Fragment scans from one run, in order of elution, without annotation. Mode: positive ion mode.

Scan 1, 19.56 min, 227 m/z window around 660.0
1. 100.1156 1000
2. 182.1542 489
3. 577.5196 488
4. 57.0702 332
5. 210.1492 304
6. 55.0546 265
7. 83.0932 255
8. 95.0900 238
9. 81.0774 219
10. 69.0701 205

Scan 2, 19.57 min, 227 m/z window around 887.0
1. 91.0627 1000
2. 73.0470 917
3. 167.0558 781
4. 239.0954 654
5. 299.0622 616
6. 225.0434 509
7. 359.0290 467
8. 285.0102 440
9. 128.9538 302
10. 149.0452 275

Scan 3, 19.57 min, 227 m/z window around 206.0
1. 100.1156 1000
2. 78.9993 284
3. 62.9820 205
4. 55.0546 203
5. 107.0505 164
6. 98.9877 142
7. 95.0536 112
8. 83.0932 95
9. 59.0495 76
10. 79.0591 73

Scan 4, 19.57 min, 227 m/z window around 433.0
1. 55.0546 1000
2. 100.1156 784
3. 98.9877 364
4. 83.0932 322
5. 107.0505 210
6. 210.1492 208
7. 57.0702 185
8. 182.1542 156
9. 81.0774 148
10. 111.0443 138

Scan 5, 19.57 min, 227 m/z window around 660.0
1. 100.1156 1000
2. 182.1542 490
3. 577.5197 450
4. 210.1491 322
5. 57.0702 292
6. 83.0931 250
7. 55.0546 248
8. 95.0900 219
9. 209.1651 206
10. 81.0774 201

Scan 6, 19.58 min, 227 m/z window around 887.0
1. 91.0627 1000
2. 73.0470 972
3. 167.0557 747
4. 239.0953 639
5. 299.0621 570
6. 225.0433 500
7. 359.0289 410
8. 285.0101 406
9. 128.9537 294
10. 149.0452 281

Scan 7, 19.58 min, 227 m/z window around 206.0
1. 100.1156 1000
2. 78.9993 297
3. 62.9820 210
4. 55.0546 209
5. 107.0506 172
6. 98.9877 159
7. 95.0536 112
8. 83.0932 100
9. 91.0596 75
10. 79.0592 69

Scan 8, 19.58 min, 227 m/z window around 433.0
1. 55.0546 1000
2. 100.1156 754
3. 98.9877 323
4. 83.0932 303
5. 107.0506 209
6. 210.1492 197
7. 57.0703 183
8. 182.1543 160
9. 81.0774 149
10. 67.0545 129

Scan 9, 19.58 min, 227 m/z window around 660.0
1. 100.1157 1000
2. 182.1543 487
3. 577.5199 409
4. 57.0703 321
5. 210.1493 321
6. 83.0932 261
7. 55.0546 258
8. 95.0900 219
9. 81.0774 198
10. 209.1653 198

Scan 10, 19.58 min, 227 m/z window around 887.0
1. 91.0628 1000
2. 73.0470 947
3. 167.0558 800
4. 239.0954 664
5. 299.0623 604
6. 225.0434 530
7. 285.0102 475
8. 359.0291 435
9. 128.9538 304
10. 149.0453 293

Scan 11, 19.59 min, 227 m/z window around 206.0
1. 100.1156 1000
2. 78.9993 291
3. 55.0546 211
4. 62.9820 208
5. 107.0505 182
6. 98.9877 164
7. 95.0536 115
8. 83.0932 98
9. 91.0596 82
10. 59.0495 81

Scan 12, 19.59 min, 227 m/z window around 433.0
1. 55.0546 1000
2. 100.1156 788
3. 98.9877 333
4. 83.0932 310
5. 107.0506 198
6. 57.0703 191
7. 210.1492 185
8. 182.1544 163
9. 81.0774 143
10. 67.0545 137

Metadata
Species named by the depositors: Air samples (PM2.5)
MS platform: Q Exactive HF-X
Preparation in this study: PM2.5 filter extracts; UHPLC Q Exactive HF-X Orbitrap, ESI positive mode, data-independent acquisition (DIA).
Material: PM2.5 air sample
Setting: ambient air, Maldives
Method: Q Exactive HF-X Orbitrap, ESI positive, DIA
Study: MCOH LC-Orbitrap HRMS ESI+ POC Dataset
